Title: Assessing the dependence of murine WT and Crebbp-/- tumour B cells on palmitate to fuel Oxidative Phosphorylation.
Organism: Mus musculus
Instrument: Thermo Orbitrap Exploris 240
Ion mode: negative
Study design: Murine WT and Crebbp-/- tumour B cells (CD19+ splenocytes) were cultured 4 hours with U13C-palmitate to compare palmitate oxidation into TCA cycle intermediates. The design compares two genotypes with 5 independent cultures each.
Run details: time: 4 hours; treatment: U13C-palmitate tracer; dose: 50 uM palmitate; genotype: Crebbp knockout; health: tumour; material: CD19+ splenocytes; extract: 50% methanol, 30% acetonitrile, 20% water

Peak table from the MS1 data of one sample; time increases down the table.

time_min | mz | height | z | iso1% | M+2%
8.68 | 194.940 | 5.2e4 | - | - | -
8.68 | 274.880 | 4.6e4 | - | - | -
8.70 | 76.970 | 4.3e5 | - | - | -
8.70 | 122.025 | 1.6e5 | - | - | -
8.70 | 558.064 | 1.5e5 | 1 | 21 | -
8.70 | 328.059 | 6.7e4 | - | - | -
8.70 | 181.014 | 5.6e4 | - | - | -
8.70 | 80.012 | 3.9e4 | - | - | -
8.70 | 78.919 | 3.8e4 | - | - | -
8.72 | 195.906 | 6.2e5 | 1 | 9 | -
8.72 | 272.883 | 6.1e5 | - | - | -
8.72 | 166.015 | 4.2e5 | 1 | 8 | -
8.72 | 192.911 | 2.1e5 | - | - | -
8.72 | 273.883 | 1.3e5 | - | - | -
8.72 | 100.986 | 1.1e5 | - | - | -
8.72 | 117.929 | 9.8e4 | - | - | -
8.72 | 196.903 | 7.5e4 | - | - | -
8.72 | 196.904 | 5.8e4 | - | - | -
8.72 | 370.869 | 4.5e4 | - | - | -
8.72 | 80.917 | 4.3e4 | - | - | -
8.73 | 165.058 | 1.0e5 | - | - | -
8.73 | 350.860 | 9.0e4 | - | - | -
8.73 | 310.902 | 7.8e4 | - | - | -
8.73 | 292.891 | 6.1e4 | - | - | -
8.73 | 229.012 | 4.0e4 | - | - | -
8.75 | 429.058 | 2.3e5 | 1 | 18 | -
8.75 | 229.083 | 9.8e4 | - | - | -
8.75 | 250.037 | 8.7e4 | - | - | -
8.75 | 312.011 | 5.7e4 | - | - | -
8.76 | 323.029 | 6.5e5 | 1 | 23 | 16
8.76 | 154.947 | 4.0e5 | - | - | -
8.76 | 232.925 | 3.4e5 | - | - | -
8.76 | 343.063 | 1.3e5 | - | - | -
8.76 | 272.019 | 6.7e4 | - | - | -
8.76 | 233.924 | 5.3e4 | - | - | -
8.76 | 326.039 | 4.7e4 | - | - | -
8.76 | 155.947 | 4.4e4 | - | - | -
8.76 | 210.932 | 3.8e4 | - | - | -
8.78 | 206.047 | 2.6e5 | - | - | -
8.78 | 174.955 | 1.4e5 | - | - | -
8.78 | 134.047 | 1.2e5 | - | - | -
8.78 | 222.915 | 7.6e4 | - | - | -
8.78 | 240.022 | 7.0e4 | - | - | -
8.78 | 345.010 | 6.4e4 | - | - | -
8.78 | 355.098 | 5.6e4 | - | - | -
8.78 | 290.029 | 5.4e4 | - | - | -
8.78 | 162.960 | 4.9e4 | - | - | -
8.78 | 461.160 | 4.4e4 | - | - | -
8.80 | 170.997 | 7.4e5 | - | - | -
8.80 | 173.958 | 2.3e5 | 1 | 16 | -
8.80 | 377.142 | 1.3e5 | - | - | -
8.80 | 235.954 | 9.5e4 | - | - | -
8.80 | 253.050 | 8.9e4 | - | - | -
8.80 | 203.067 | 8.7e4 | - | - | -
8.80 | 411.089 | 5.2e4 | - | - | -
8.80 | 310.130 | 3.9e4 | - | - | -
8.81 | 90.971 | 2.9e5 | - | - | -
8.81 | 294.050 | 2.0e5 | - | - | -
8.81 | 208.935 | 8.0e4 | - | - | -
8.81 | 268.071 | 7.2e4 | - | - | -
8.81 | 258.038 | 6.8e4 | - | - | -
8.81 | 313.931 | 6.6e4 | - | - | -
8.81 | 266.038 | 4.7e4 | - | - | -
8.83 | 313.044 | 2.0e5 | 1 | 13 | -
8.83 | 302.533 | 1.0e5 | 2 | 33 | -
8.83 | 198.954 | 8.0e4 | - | - | -
8.83 | 180.958 | 4.6e4 | - | - | -
8.83 | 839.145 | 3.8e4 | - | - | -
8.84 | 628.057 | 1.9e5 | 1 | 35 | -
8.84 | 151.043 | 1.4e5 | - | - | -
8.84 | 239.017 | 1.3e5 | - | - | -
8.84 | 303.537 | 9.5e4 | 2 | 29 | -
8.84 | 150.040 | 8.4e4 | - | - | -
8.84 | 650.039 | 4.2e4 | - | - | -
8.84 | 644.020 | 4.0e4 | - | - | -
8.84 | 841.152 | 4.0e4 | - | - | -
8.86 | 192.911 | 2.8e5 | - | - | -
8.86 | 273.883 | 1.8e5 | - | - | -
8.86 | 117.929 | 1.8e5 | - | - | -
8.86 | 165.058 | 9.6e4 | - | - | -
8.87 | 630.063 | 1.7e5 | 1 | 34 | -
8.87 | 210.028 | 7.2e4 | - | - | -
8.87 | 122.968 | 6.9e4 | - | - | -
8.87 | 251.004 | 6.4e4 | - | - | -
8.87 | 168.991 | 6.0e4 | - | - | -
8.87 | 232.010 | 5.0e4 | - | - | -
8.89 | 156.943 | 1.1e5 | - | - | -
8.89 | 406.902 | 7.6e4 | - | - | -
8.89 | 336.898 | 7.4e4 | - | - | -
8.89 | 312.972 | 4.8e4 | - | - | -
8.89 | 193.014 | 4.2e4 | - | - | -
8.89 | 246.968 | 3.9e4 | - | - | -
8.91 | 243.028 | 1.2e5 | - | - | -
8.91 | 261.016 | 4.1e4 | - | - | -
8.91 | 140.966 | 3.8e4 | - | - | -
8.92 | 239.034 | 3.4e5 | 1 | 10 | -
8.92 | 147.021 | 3.1e5 | - | - | -
8.94 | 448.004 | 6.0e5 | 1 | 10 | -
8.94 | 637.110 | 1.9e5 | 1 | 22 | -
8.94 | 659.093 | 1.3e5 | - | - | -
8.94 | 469.986 | 1.2e5 | - | - | -
8.94 | 463.969 | 8.8e4 | - | - | -
8.94 | 487.984 | 7.5e4 | - | - | -
8.94 | 525.981 | 4.0e4 | - | - | -
8.95 | 466.002 | 2.0e5 | 1 | 22 | 12
8.95 | 503.999 | 1.7e5 | 1 | 16 | -
8.95 | 853.052 | 6.3e4 | - | - | -
8.95 | 193.035 | 5.2e4 | - | - | -
8.95 | 503.961 | 4.1e4 | - | - | -
8.97 | 74.994 | 9.6e4 | - | - | -
8.97 | 290.968 | 3.8e4 | - | - | -
8.98 | 105.038 | 1.5e5 | - | - | -
8.98 | 611.005 | 6.0e4 | - | - | -
8.98 | 778.129 | 5.9e4 | - | - | -
8.98 | 351.037 | 4.8e4 | - | - | -
8.98 | 373.081 | 4.7e4 | - | - | -
8.98 | 200.033 | 4.3e4 | - | - | -
9.00 | 148.024 | 5.1e5 | - | - | -
9.00 | 102.028 | 4.0e5 | - | - | -
9.00 | 149.028 | 3.6e5 | - | - | -
9.00 | 179.056 | 2.8e5 | - | - | -
9.00 | 103.031 | 2.6e5 | - | - | -
9.00 | 589.023 | 2.2e5 | 1 | 16 | -
9.00 | 104.034 | 1.7e5 | - | - | -
9.00 | 150.031 | 1.2e5 | - | - | -
9.00 | 329.055 | 1.2e5 | - | - | -
9.00 | 567.041 | 1.2e5 | 1 | 18 | -
9.00 | 201.986 | 1.1e5 | - | - | -
9.00 | 730.045 | 8.3e4 | - | - | -
9.00 | 235.962 | 7.3e4 | - | - | -
9.00 | 361.007 | 5.1e4 | - | - | -
9.00 | 219.984 | 5.1e4 | - | - | -
9.00 | 589.010 | 4.8e4 | - | - | -
9.00 | 239.971 | 4.0e4 | - | - | -
9.00 | 399.940 | 3.9e4 | - | - | -
9.00 | 604.987 | 3.7e4 | - | - | -
9.00 | 267.958 | 3.7e4 | - | - | -
9.02 | 514.101 | 1.1e5 | - | - | -
9.02 | 340.960 | 7.0e4 | - | - | -
9.02 | 323.078 | 6.4e4 | - | - | -
9.02 | 391.954 | 6.3e4 | - | - | -
9.02 | 313.977 | 5.8e4 | - | - | -
9.02 | 380.990 | 4.5e4 | - | - | -
9.03 | 239.937 | 3.9e5 | - | - | -
9.03 | 192.911 | 2.5e5 | - | - | -
9.03 | 273.883 | 1.9e5 | - | - | -
9.03 | 161.994 | 1.8e5 | - | - | -
9.03 | 179.992 | 9.9e4 | - | - | -
9.03 | 165.058 | 9.4e4 | 1 | 19 | 26
9.03 | 196.902 | 7.8e4 | - | - | -
9.03 | 103.004 | 7.7e4 | - | - | -
9.03 | 373.944 | 7.5e4 | - | - | -
9.03 | 324.995 | 6.7e4 | - | - | -
9.03 | 180.004 | 5.5e4 | - | - | -
9.03 | 223.994 | 4.4e4 | - | - | -
9.03 | 355.933 | 4.2e4 | - | - | -
9.05 | 708.061 | 1.6e5 | 1 | 17 | -
9.05 | 318.978 | 1.5e5 | - | - | -
9.05 | 774.157 | 1.1e5 | - | - | -
9.05 | 655.121 | 8.6e4 | - | - | -
9.05 | 320.075 | 6.7e4 | - | - | -
9.05 | 140.008 | 6.6e4 | - | - | -
9.05 | 260.089 | 6.4e4 | - | - | -
9.05 | 399.046 | 5.6e4 | - | - | -
9.05 | 748.054 | 5.5e4 | - | - | -
9.05 | 481.979 | 5.4e4 | - | - | -
9.05 | 622.998 | 4.5e4 | - | - | -
9.05 | 177.040 | 4.5e4 | - | - | -
9.05 | 160.025 | 4.3e4 | - | - | -
9.05 | 140.015 | 4.2e4 | - | - | -
9.05 | 201.052 | 3.8e4 | - | - | -
9.05 | 141.009 | 3.7e4 | - | - | -
9.06 | 444.032 | 6.6e5 | 1 | 7 | -
9.06 | 217.989 | 5.6e5 | - | - | -
9.06 | 340.998 | 4.3e5 | - | - | -
9.06 | 295.966 | 3.9e5 | - | - | -
9.06 | 704.088 | 3.7e5 | 1 | 12 | -
9.06 | 422.050 | 3.7e5 | - | - | -
9.06 | 563.069 | 2.9e5 | - | - | -
9.06 | 585.051 | 2.8e5 | - | - | -
9.06 | 845.108 | 2.6e5 | - | - | -
9.06 | 347.040 | 1.9e5 | 1 | 17 | -
9.06 | 141.015 | 1.8e5 | - | - | -
9.06 | 726.071 | 1.8e5 | - | - | -
9.06 | 492.119 | 1.8e5 | 1 | 14 | -
9.06 | 459.997 | 1.4e5 | - | - | -
9.06 | 466.014 | 1.3e5 | - | - | -
9.06 | 303.001 | 1.3e5 | - | - | -
9.06 | 633.138 | 1.3e5 | - | - | -
9.06 | 849.080 | 1.2e5 | - | - | -
9.06 | 464.006 | 1.1e5 | - | - | -
9.06 | 867.091 | 1.0e5 | - | - | -
9.06 | 444.020 | 1.0e5 | - | - | -
9.06 | 195.969 | 1.0e5 | - | - | -
9.06 | 607.033 | 9.6e4 | - | - | -
9.06 | 585.038 | 8.8e4 | - | - | -
9.06 | 601.015 | 8.6e4 | - | - | -
9.06 | 142.016 | 8.1e4 | - | - | -
9.06 | 318.987 | 6.0e4 | - | - | -
9.06 | 485.988 | 5.5e4 | - | - | -
9.06 | 871.064 | 4.9e4 | - | - | -
9.06 | 241.960 | 4.7e4 | - | - | -
9.06 | 488.059 | 4.6e4 | - | - | -
9.06 | 324.982 | 4.4e4 | - | - | -
9.06 | 359.008 | 4.3e4 | - | - | -
9.06 | 796.141 | 3.9e4 | - | - | -
9.08 | 73.030 | 4.7e5 | 1 | 5 | -
9.08 | 219.978 | 2.3e5 | - | - | -
9.08 | 140.015 | 5.9e4 | - | - | -
9.08 | 163.025 | 3.7e4 | - | - | -
9.09 | 116.929 | 5.0e5 | - | - | -
9.09 | 272.883 | 3.7e5 | - | - | -
9.09 | 400.990 | 2.9e5 | - | - | -
9.09 | 333.059 | 2.8e5 | - | - | -
9.09 | 297.956 | 2.6e5 | - | - | -
9.09 | 379.008 | 2.0e5 | - | - | -
9.09 | 661.046 | 1.8e5 | - | - | -
9.09 | 542.009 | 1.4e5 | - | - | -
9.09 | 520.027 | 1.3e5 | - | - | -
9.09 | 167.002 | 3.8e4 | - | - | -
9.11 | 259.971 | 2.9e5 | - | - | -
9.11 | 357.947 | 2.8e5 | - | - | -
9.11 | 314.880 | 1.5e5 | - | - | -
9.11 | 449.076 | 9.2e4 | - | - | -
9.11 | 665.018 | 7.6e4 | - | - | -
9.11 | 275.936 | 7.0e4 | - | - | -
9.12 | 672.939 | 4.6e5 | - | - | -
9.12 | 523.999 | 3.9e5 | 1 | 20 | -
9.12 | 335.966 | 3.9e5 | - | - | -
9.12 | 574.962 | 2.7e5 | - | - | -
9.12 | 455.924 | 1.7e5 | - | - | -
9.12 | 96.960 | 1.6e5 | - | - | -
9.12 | 553.901 | 1.3e5 | - | - | -
9.12 | 457.888 | 7.0e4 | - | - | -
9.14 | 197.895 | 6.0e5 | 1 | 10 | -
9.14 | 433.942 | 5.3e5 | - | - | -
9.14 | 770.916 | 3.1e5 | - | - | -
9.14 | 621.976 | 1.6e5 | - | - | -
9.14 | 651.879 | 1.5e5 | - | - | -
9.14 | 555.865 | 1.5e5 | - | - | -
9.14 | 653.842 | 1.3e5 | - | - | -
9.14 | 776.862 | 1.0e5 | - | - | -
9.14 | 849.795 | 8.8e4 | - | - | -
9.14 | 847.833 | 8.3e4 | - | - | -
9.14 | 751.819 | 7.5e4 | - | - | -
9.14 | 288.997 | 4.9e4 | - | - | -
9.15 | 629.896 | 6.8e5 | - | - | -
9.15 | 158.925 | 6.5e5 | - | - | -
9.15 | 727.873 | 5.2e5 | - | - | -
9.15 | 78.959 | 2.9e5 | - | - | -
9.15 | 825.850 | 2.6e5 | - | - | -
9.15 | 755.341 | 1.6e5 | - | - | -
9.15 | 631.900 | 6.6e4 | - | - | -
9.15 | 717.343 | 6.5e4 | - | - | -
9.15 | 533.924 | 6.3e4 | - | - | -
9.17 | 174.947 | 4.3e5 | - | - | -
9.17 | 176.930 | 1.7e5 | - | - | -
9.17 | 292.911 | 1.2e5 | - | - | -
9.17 | 78.961 | 1.1e5 | - | - | -
9.17 | 853.317 | 1.0e5 | - | - | -
9.17 | 766.332 | 7.8e4 | - | - | -
9.17 | 719.953 | 6.5e4 | - | - | -
9.17 | 815.320 | 6.5e4 | - | - | -
9.17 | 135.045 | 5.0e4 | - | - | -
9.18 | 791.321 | 5.0e5 | 1 | 17 | -
9.18 | 880.785 | 3.3e5 | - | - | -
9.18 | 496.863 | 2.3e5 | - | - | -
9.18 | 392.904 | 1.9e5 | - | - | -
9.18 | 165.058 | 1.0e5 | - | - | -
9.18 | 140.977 | 6.8e4 | - | - | -
9.18 | 686.835 | 6.7e4 | - | - | -
9.18 | 706.352 | 5.6e4 | - | - | -
9.18 | 211.009 | 5.3e4 | - | - | -
9.18 | 268.979 | 4.2e4 | - | - | -
9.18 | 165.021 | 3.9e4 | - | - | -
9.20 | 782.808 | 6.1e5 | - | - | -
9.20 | 840.310 | 3.9e5 | 1 | 16 | -
9.20 | 742.333 | 3.1e5 | 1 | 15 | -
9.20 | 804.329 | 2.0e5 | - | - | -
9.20 | 514.828 | 1.8e5 | - | - | -
9.20 | 322.045 | 1.7e5 | - | - | -
9.20 | 831.796 | 1.1e5 | - | - | -
9.20 | 793.799 | 9.2e4 | - | - | -
9.20 | 397.890 | 8.4e4 | - | - | -
9.20 | 839.364 | 7.7e4 | - | - | -
9.20 | 73.231 | 7.2e4 | - | - | -
9.20 | 767.313 | 7.0e4 | - | - | -
9.20 | 300.026 | 6.8e4 | - | - | -
9.20 | 280.848 | 5.9e4 | - | - | -
9.20 | 693.344 | 5.9e4 | - | - | -
9.20 | 133.077 | 5.3e4 | - | - | -
9.20 | 182.997 | 3.9e4 | - | - | -
9.22 | 75.009 | 2.8e5 | - | - | -
9.22 | 889.298 | 1.7e5 | - | - | -
9.22 | 316.869 | 1.7e5 | - | - | -
9.22 | 490.881 | 1.4e5 | - | - | -
9.22 | 226.929 | 6.1e4 | - | - | -
9.22 | 202.076 | 4.2e4 | - | - | -
9.23 | 154.041 | 2.1e5 | 1 | 15 | -
9.23 | 588.859 | 1.1e5 | - | - | -
9.23 | 420.021 | 8.3e4 | - | - | -
9.23 | 132.946 | 7.6e4 | - | - | -
9.23 | 784.813 | 5.9e4 | - | - | -
9.23 | 495.867 | 5.9e4 | - | - | -
9.23 | 298.047 | 5.4e4 | - | - | -
9.23 | 76.093 | 3.8e4 | - | - | -
9.23 | 92.022 | 3.8e4 | - | - | -
9.25 | 398.886 | 1.8e5 | - | - | -
9.25 | 634.746 | 9.3e4 | - | - | -
9.25 | 744.811 | 7.6e4 | - | - | -
9.25 | 741.387 | 6.8e4 | - | - | -
9.25 | 820.755 | 5.4e4 | - | - | -
9.25 | 282.995 | 5.3e4 | - | - | -
9.25 | 286.010 | 5.0e4 | - | - | -
9.25 | 729.315 | 4.7e4 | - | - | -
9.25 | 239.060 | 4.6e4 | - | - | -
9.25 | 391.905 | 4.4e4 | - | - | -
9.25 | 803.294 | 4.0e4 | - | - | -
9.25 | 594.840 | 3.9e4 | - | - | -
9.26 | 135.093 | 5.8e5 | - | - | -
9.26 | 134.018 | 3.1e5 | - | - | -
9.26 | 806.754 | 1.5e5 | - | - | -
9.26 | 708.776 | 1.3e5 | - | - | -
9.26 | 514.818 | 9.8e4 | - | - | -
9.26 | 292.934 | 9.6e4 | - | - | -
9.26 | 732.722 | 8.8e4 | - | - | -
9.26 | 816.301 | 5.1e4 | - | - | -
9.26 | 234.968 | 4.3e4 | - | - | -
9.28 | 186.104 | 2.9e5 | - | - | -
9.28 | 298.858 | 2.2e5 | - | - | -
9.28 | 612.803 | 9.2e4 | - | - | -
9.28 | 842.788 | 8.6e4 | - | - | -
9.28 | 414.886 | 5.6e4 | - | - | -
9.28 | 102.020 | 5.3e4 | - | - | -
9.28 | 768.755 | 4.7e4 | - | - | -
9.28 | 750.733 | 4.6e4 | - | - | -
9.28 | 292.908 | 4.5e4 | - | - | -
9.28 | 726.769 | 4.1e4 | - | - | -
9.28 | 526.834 | 4.0e4 | - | - | -
9.28 | 512.863 | 4.0e4 | - | - | -
9.28 | 145.051 | 3.8e4 | - | - | -
9.28 | 127.076 | 3.7e4 | - | - | -
9.29 | 136.024 | 7.4e5 | - | - | -
9.29 | 513.822 | 2.3e5 | - | - | -
9.29 | 137.028 | 1.9e5 | - | - | -
9.29 | 790.375 | 6.6e4 | - | - | -
9.29 | 636.796 | 4.2e4 | - | - | -
9.29 | 214.135 | 4.1e4 | - | - | -
9.31 | 706.814 | 2.2e5 | - | - | -
9.31 | 259.022 | 1.9e5 | - | - | -
9.31 | 797.942 | 9.0e4 | - | - | -
9.31 | 802.347 | 4.8e4 | - | - | -
9.31 | 817.744 | 4.7e4 | - | - | -
9.31 | 414.867 | 4.0e4 | - | - | -
9.32 | 611.800 | 1.2e5 | - | - | -
9.32 | 356.999 | 1.2e5 | - | - | -
9.32 | 642.092 | 5.5e4 | - | - | -
9.32 | 805.772 | 4.8e4 | - | - | -
9.32 | 126.965 | 4.3e4 | - | - | -
9.32 | 173.082 | 4.1e4 | - | - | -
9.32 | 158.046 | 4.0e4 | - | - | -
9.32 | 602.991 | 3.8e4 | - | - | -
9.34 | 117.010 | 1.9e5 | - | - | -
9.34 | 652.756 | 1.3e5 | - | - | -
9.34 | 778.305 | 5.7e4 | - | - | -
9.34 | 608.823 | 5.6e4 | - | - | -
9.34 | 232.998 | 5.4e4 | - | - | -
9.34 | 718.785 | 5.2e4 | - | - | -
9.34 | 238.977 | 4.9e4 | - | - | -
9.34 | 72.993 | 4.5e4 | - | - | -
9.36 | 137.028 | 4.1e5 | - | - | -
9.36 | 608.836 | 4.0e5 | - | - | -
9.36 | 194.997 | 2.5e5 | - | - | -
9.36 | 118.014 | 1.3e5 | - | - | -
9.36 | 804.791 | 1.3e5 | - | - | -
9.36 | 669.796 | 5.6e4 | - | - | -
9.37 | 116.007 | 1.7e5 | - | - | -
9.37 | 230.991 | 1.6e5 | 1 | 27 | -
9.37 | 722.777 | 1.1e5 | - | - | -
9.37 | 738.984 | 7.9e4 | - | - | -
9.37 | 330.879 | 6.4e4 | - | - | -
9.37 | 505.015 | 5.3e4 | - | - | -
9.37 | 641.007 | 4.3e4 | - | - | -
9.37 | 73.021 | 3.9e4 | - | - | -
9.39 | 510.859 | 6.6e5 | - | - | -
9.39 | 197.895 | 5.3e5 | - | - | -
9.39 | 178.884 | 5.1e5 | - | - | -
9.39 | 158.925 | 3.1e5 | - | - | -
9.39 | 186.104 | 3.0e5 | - | - | -
9.39 | 194.900 | 2.5e5 | - | - | -
9.39 | 624.801 | 2.4e5 | - | - | -
9.39 | 198.893 | 1.7e5 | - | - | -
9.39 | 699.965 | 1.2e5 | - | - | -
9.39 | 836.961 | 6.2e4 | - | - | -
9.39 | 727.112 | 6.1e4 | - | - | -
9.39 | 543.030 | 5.3e4 | - | - | -
9.39 | 72.017 | 4.4e4 | - | - | -
9.40 | 73.030 | 5.1e5 | - | - | -
9.42 | 629.135 | 2.1e5 | 1 | 25 | 47
9.42 | 579.803 | 5.4e4 | - | - | -
